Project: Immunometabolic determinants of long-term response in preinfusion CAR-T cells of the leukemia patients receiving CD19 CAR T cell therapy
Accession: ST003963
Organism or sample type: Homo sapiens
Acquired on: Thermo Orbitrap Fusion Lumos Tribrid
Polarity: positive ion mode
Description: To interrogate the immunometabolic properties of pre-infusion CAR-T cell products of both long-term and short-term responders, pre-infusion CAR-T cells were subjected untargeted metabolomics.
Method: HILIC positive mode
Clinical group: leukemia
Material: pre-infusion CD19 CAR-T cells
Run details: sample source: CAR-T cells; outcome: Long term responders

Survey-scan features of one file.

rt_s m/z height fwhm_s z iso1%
388 371.973 9.3e4 11 1 37
389 140.002 6.7e5 7 - -
389 268.032 2.2e5 10 - -
389 331.981 2.0e5 6 - -
389 225.208 1.3e5 12 - -
389 281.054 1.1e5 4 - -
389 199.001 1.1e6 7 1 5
389 131.118 7.7e5 11 - -
389 167.048 6.7e5 6 - -
389 115.087 6.5e5 3 - -
389 181.029 5.2e5 7 1 10
389 194.118 2.1e5 10 - -
389 157.975 2.0e5 7 - -
389 200.023 1.3e5 7 - -
389 159.970 9.7e4 5 - -
390 248.030 3.0e5 3 - -
390 139.988 2.0e5 7 - -
390 84.911 1.9e5 4 - -
390 158.012 1.7e5 7 - -
390 305.988 1.7e5 2 - -
390 96.922 1.7e5 3 - -
390 165.051 1.5e5 7 - -
390 235.005 1.4e5 3 - -
390 230.019 1.1e5 3 - -
390 330.033 9.4e4 4 - -
390 157.097 5.4e5 4 - -
390 213.023 3.2e5 3 - -
390 182.997 1.2e5 2 - -
390 86.909 9.7e4 3 - -
391 202.969 4.7e5 3 - -
391 250.979 3.8e5 3 - -
391 284.972 2.4e5 3 - -
391 205.004 2.2e5 9 - -
391 346.006 1.7e5 2 - -
391 220.953 1.4e5 2 - -
391 278.955 1.2e5 2 - -
391 302.945 1.8e5 9 - -
391 348.956 1.5e5 3 - -
391 266.002 1.2e5 9 - -
391 196.952 1.1e5 2 - -
391 274.921 1.1e5 2 - -
392 375.098 1.0e6 8 1 17
392 264.004 7.8e5 8 - -
392 446.136 6.8e5 3 1 17
392 398.923 5.5e5 3 - -
392 236.927 4.7e5 3 - -
392 292.876 3.0e5 5 - -
392 304.062 2.1e5 8 - -
392 230.995 1.6e5 5 - -
392 94.930 1.5e5 10 - -
392 473.136 1.5e5 7 - -
392 400.922 1.4e5 2 - -
392 190.003 1.3e5 2 - -
392 394.905 1.2e5 2 - -
392 219.947 3.8e5 8 - -
392 402.098 3.4e5 3 - -
392 594.877 2.2e5 7 - -
392 268.951 2.2e5 6 - -
392 365.921 2.2e5 4 - -
392 459.958 2.0e5 7 - -
392 484.794 1.8e5 6 - -
392 242.960 1.6e5 8 - -
393 266.953 1.0e6 6 - -
393 198.971 5.6e5 8 - -
393 240.172 4.4e5 8 - -
393 178.286 4.2e5 5 - -
393 462.907 2.9e5 4 - -
393 560.884 2.2e5 3 - -
393 410.879 2.0e5 8 - -
393 243.001 1.9e5 8 - -
393 152.935 1.8e5 6 - -
393 464.905 1.5e5 4 - -
393 212.870 1.4e5 5 - -
393 613.853 1.3e5 5 - -
393 417.899 1.2e5 6 - -
393 386.817 1.2e5 7 - -
393 490.884 1.1e5 6 - -
393 194.946 1.1e5 6 - -
393 114.893 1.1e6 6 - -
393 113.107 1.1e6 4 - -
393 406.827 7.0e5 5 - -
393 140.936 6.9e5 6 - -
393 364.930 5.9e5 6 - -
393 361.981 5.7e5 7 - -
393 602.781 5.4e5 4 - -
393 139.915 3.6e5 13 - -
393 210.873 3.4e5 4 - -
393 335.869 3.3e5 6 - -
393 614.849 2.7e5 4 - -
393 79.990 2.4e5 7 - -
393 166.951 2.3e5 6 - -
393 433.846 1.9e5 5 - -
393 109.917 1.8e5 5 - -
393 116.891 1.8e5 5 - -
393 531.824 1.4e5 5 - -
393 201.069 1.0e5 3 - -
394 318.879 9.5e5 5 - -
394 504.804 7.5e5 4 - -
394 178.283 7.4e5 3 - -
394 708.828 6.3e5 5 1 22
394 728.799 5.3e5 4 - -
394 506.802 4.7e5 4 - -
394 604.779 4.6e5 4 - -
394 220.902 4.3e5 4 - -
394 165.930 4.1e5 6 - -
394 408.825 3.7e5 5 - -
394 312.845 3.5e5 5 - -
394 320.877 3.3e5 4 - -
394 83.223 3.1e5 4 - -
394 334.869 2.8e5 2 - -
394 514.833 2.5e5 4 - -
394 83.224 2.4e5 4 - -
394 416.855 2.2e5 4 - -
394 236.901 2.1e5 4 - -
394 366.928 1.9e5 5 - -
394 700.757 1.8e5 2 - -
394 212.852 1.8e5 9 - -
394 327.008 1.7e5 138 - -
394 192.966 1.7e5 5 - -
394 516.871 1.6e5 5 - -
394 629.799 1.6e5 4 - -
394 202.089 1.6e5 6 - -
394 77.926 1.5e5 4 - -
394 164.935 1.4e5 6 - -
394 508.800 1.2e5 5 - -
394 83.724 1.1e5 2 - -
394 412.876 1.1e5 6 - -
394 588.860 1.1e5 5 - -
394 557.934 1.0e5 6 - -
394 371.101 1.0e5 18 - -
394 83.723 9.3e4 2 - -
395 392.906 4.5e5 8 - -
395 122.925 2.0e5 5 - -
395 277.105 1.3e5 8 - -
395 363.979 1.2e5 7 - -
395 410.822 1.1e5 4 - -
395 684.786 1.0e5 5 - -
395 361.885 9.4e4 5 - -
395 176.875 6.0e5 8 - -
395 237.892 3.3e5 7 - -
395 290.884 2.0e5 6 - -
395 225.970 2.0e5 8 - -
395 320.917 2.0e5 6 - -
395 418.894 1.9e5 6 - -
395 372.830 1.6e5 6 - -
395 178.874 1.5e5 7 - -
395 206.982 1.4e5 7 - -
395 337.867 9.7e4 6 - -
396 233.009 2.2e5 6 - -
396 330.788 1.2e5 8 - -
396 582.771 9.8e4 6 - -
396 312.902 4.8e5 8 - -
396 233.079 4.5e5 10 - -
396 496.900 3.1e5 4 - -
396 340.056 2.4e5 3 - -
396 232.811 2.2e5 9 - -
396 314.898 2.0e5 8 - -
396 376.101 1.3e5 2 - -
396 190.003 1.2e5 3 - -
396 174.896 1.0e5 10 - -
397 300.946 9.6e5 4 1 10
397 242.079 7.3e5 3 1 8
397 294.930 5.0e5 4 - -
397 120.966 2.8e5 5 - -
397 345.131 2.1e5 9 - -
397 189.052 1.6e5 4 - -
397 294.873 1.4e5 9 - -
397 394.905 1.3e5 4 - -
397 357.131 1.2e5 10 - -
397 369.915 1.2e5 8 - -
397 400.921 1.2e5 2 - -
397 386.763 1.0e5 2 - -
397 401.157 9.4e4 3 - -
397 348.956 9.3e4 3 - -
398 376.931 1.6e5 3 - -
398 150.058 1.6e5 6 - -
398 327.121 1.4e5 9 - -
398 274.921 1.1e5 4 - -
398 250.979 1.0e5 5 - -
398 446.784 1.0e5 2 - -
398 385.162 9.8e4 4 - -
398 202.969 4.2e5 5 - -
398 100.087 2.3e5 10 - -
398 203.223 2.1e5 11 - -
398 296.928 1.5e5 4 - -
398 346.006 1.2e5 7 - -
398 196.952 1.2e5 5 - -
398 213.023 9.8e4 5 - -
398 160.901 9.5e4 7 - -
399 284.972 1.6e5 10 - -
399 176.139 1.4e5 9 - -
399 278.955 1.3e5 8 - -
400 194.118 1.9e5 16 - -
400 194.855 1.6e5 14 - -
400 179.079 1.3e5 5 - -
400 98.071 1.1e5 18 - -
400 126.136 2.7e5 3 - -
400 106.086 2.2e5 5 - -
401 125.107 3.5e5 19 - -
401 119.090 1.6e5 17 - -
401 282.120 1.2e5 4 - -
401 88.076 1.6e5 18 - -
402 248.030 1.8e5 9 - -
402 175.001 1.2e5 12 - -
402 159.970 1.1e5 14 - -
402 83.060 7.4e5 6 - -
402 101.071 3.1e5 20 - -
402 157.975 2.5e5 12 - -
402 189.123 1.1e5 18 - -
403 131.118 1.0e6 6 - -
403 95.060 3.6e5 5 - -
403 139.988 2.5e5 12 - -
403 106.086 2.0e5 9 - -
403 75.100 9.6e4 18 - -
403 97.076 4.9e5 7 - -
403 141.983 9.9e4 14 - -
403 162.076 9.3e4 7 - -
404 165.051 1.9e5 12 - -
404 96.922 1.5e5 10 - -
404 211.012 1.3e5 15 - -
404 253.085 1.2e5 7 - -
404 392.246 9.9e4 18 - -
404 123.100 9.8e4 21 - -
404 175.985 9.6e4 13 - -
404 195.138 9.4e4 19 - -
405 140.002 8.1e5 14 - -
405 202.048 2.1e5 7 - -
405 91.050 1.4e5 9 - -
405 104.992 5.8e5 6 - -
405 112.087 3.3e5 8 - -
405 226.105 2.0e5 6 - -
405 85.028 1.2e5 6 - -
405 330.033 1.1e5 10 - -
406 195.123 2.6e5 18 - -
406 262.981 1.4e5 9 - -
406 181.029 6.8e5 14 - -
406 200.997 5.6e5 13 - -
406 90.091 3.7e5 23 - -
406 537.879 1.3e5 14 - -
406 102.055 9.8e4 15 - -
407 130.159 9.6e5 15 - -
407 122.081 6.7e5 13 - -
407 81.045 2.6e5 25 - -
407 158.012 2.4e5 14 - -
407 200.023 2.2e5 15 - -
407 199.999 1.4e5 14 - -
407 329.005 1.4e5 19 - -
407 260.928 1.0e5 8 - -
407 160.116 9.4e4 19 - -
408 81.134 4.3e5 4 - -
408 125.130 3.9e5 3 - -
408 116.070 5.2e5 2 - -
408 180.978 2.1e5 10 - -
408 264.059 1.3e5 6 - -
408 126.055 1.2e5 18 - -
408 328.090 1.2e5 6 - -
409 214.045 3.0e5 12 - -
409 145.134 2.8e5 19 - -
409 244.954 2.3e5 6 - -
409 210.993 1.8e5 16 - -
409 87.044 1.5e5 18 - -
409 141.066 1.2e5 19 - -
409 350.080 1.2e5 8 - -
409 554.905 1.0e5 11 - -
409 91.054 9.4e4 15 - -
409 359.125 6.6e5 12 1 17
409 242.077 3.8e5 7 - -
409 187.144 3.2e5 4 - -
409 329.168 1.9e5 3 - -
409 162.907 1.6e5 9 - -
409 244.073 1.4e5 6 - -
409 229.004 1.1e5 15 - -
410 186.074 8.1e5 8 - -
410 430.162 5.1e5 10 - -
410 334.107 4.0e5 6 - -
410 72.081 3.4e5 7 - -
410 317.212 2.7e5 5 - -
410 110.060 2.0e5 18 - -
410 152.071 1.6e5 17 - -
410 288.087 1.5e5 12 - -
410 217.045 1.3e5 3 - -
410 399.215 1.2e5 4 - -
410 290.014 1.2e5 8 - -
410 142.948 1.2e5 8 - -
410 299.090 1.1e5 5 - -
410 187.058 1.0e5 4 - -
411 125.130 1.0e6 4 - -
411 87.092 5.0e5 70 - -
411 252.020 4.2e5 17 - -
411 170.081 3.9e5 16 1 10
411 232.056 2.9e5 12 - -
411 228.020 2.9e5 15 - -
411 127.133 2.2e5 5 - -
411 226.045 1.6e5 4 - -
411 281.054 1.6e5 7 - -
411 107.967 1.6e5 9 - -
411 114.111 1.4e5 22 - -
411 337.143 1.4e5 8 - -
411 165.055 1.2e5 6 - -
411 317.033 1.1e5 10 - -
411 115.050 1.1e5 19 - -
411 79.125 5.4e5 6 - -
411 104.071 3.7e5 20 - -
411 136.076 1.8e5 5 - -
411 123.080 1.8e5 18 - -
411 83.068 1.5e5 5 - -
411 295.096 1.1e5 5 - -
411 95.085 1.1e5 5 - -
411 81.128 1.0e5 5 - -
412 182.081 6.7e5 5 1 14
412 205.068 6.2e5 5 - -
412 113.071 3.0e5 63 - -
412 96.044 3.4e5 21 - -
412 501.199 2.6e5 8 - -
412 247.094 2.1e5 7 - -
412 124.076 1.1e5 18 - -
413 210.074 3.7e5 3 - -
413 248.149 3.3e5 5 - -
413 189.095 3.0e5 17 - -
413 321.058 2.2e5 2 - -
413 251.151 1.4e5 3 - -
413 317.961 1.3e5 3 - -
413 155.082 1.3e5 18 - -
413 154.044 1.1e5 17 - -
413 363.090 9.7e4 7 - -
414 159.113 1.1e6 61 - -
414 130.159 1.1e6 4 - -
414 83.060 9.6e5 12 - -
414 115.087 8.6e5 22 - -
414 97.076 5.4e5 9 - -
414 463.979 4.6e5 2 - -
414 185.960 4.4e5 3 - -
414 225.207 3.9e5 18 - -
414 420.015 3.8e5 2 - -
414 70.065 3.8e5 4 - -
414 441.997 3.7e5 2 - -
414 452.081 3.2e5 2 - -
414 152.047 3.2e5 18 - -
414 357.070 3.1e5 3 - -
414 379.052 2.9e5 4 - -
414 332.956 2.7e5 2 - -
414 335.088 2.1e5 2 - -
414 138.091 1.6e5 18 - -
414 264.159 1.6e5 16 - -
414 158.154 1.4e5 18 - -
414 254.963 1.3e5 3 - -
414 274.083 1.3e5 4 - -
414 156.113 1.2e5 13 - -
414 324.184 1.1e5 4 - -
414 94.065 9.3e4 21 - -
414 317.097 4.1e5 2 - -
414 295.001 3.4e5 3 - -
414 203.220 2.1e5 16 - -
414 374.941 2.0e5 2 - -
414 227.945 1.9e5 4 - -
414 307.146 1.5e5 2 - -
414 266.173 1.3e5 11 - -
414 150.000 1.1e5 2 - -
414 139.123 1.0e5 5 - -
415 217.105 5.4e5 3 - -
415 398.986 4.6e5 2 - -
415 399.100 3.3e5 2 - -
415 171.982 2.9e5 3 - -
415 309.947 2.8e5 2 - -
415 173.078 2.1e5 2 - -
415 178.123 1.2e5 18 - -
415 202.969 5.8e5 2 - -
416 366.975 9.8e5 3 - -
416 448.978 7.2e5 3 - -
416 224.199 2.9e5 3 - -
417 748.990 6.6e5 2 - -
417 271.973 6.4e5 5 - -
417 299.009 5.8e5 2 - -
418 654.970 1.1e6 7 - -
418 328.954 8.6e5 5 - -
418 267.886 7.7e5 2 - -
418 80.948 1.0e6 5 - -
419 108.252 9.4e5 8 - -
419 128.754 7.5e5 8 - -
419 284.993 9.7e5 8 - -
419 87.751 9.0e5 7 - -
419 744.007 8.6e5 5 - -
419 172.980 8.2e5 7 - -
420 87.750 1.1e6 9 - -
420 128.751 9.4e5 8 - -
420 93.669 9.0e5 6 - -
420 93.670 7.6e5 5 - -
420 492.960 7.1e5 9 - -
420 149.252 6.4e5 6 - -
420 133.982 6.1e5 11 - -
420 102.780 5.0e5 3 - -
420 747.000 1.1e6 7 - -
421 84.559 8.2e5 7 - -
422 297.989 1.0e6 5 - -
422 682.022 7.7e5 9 - -
423 595.974 5.3e5 3 - -
425 543.982 8.1e5 5 - -
425 707.988 7.5e5 7 2 60
425 636.976 5.5e5 5 - -
425 104.988 9.3e5 4 - -
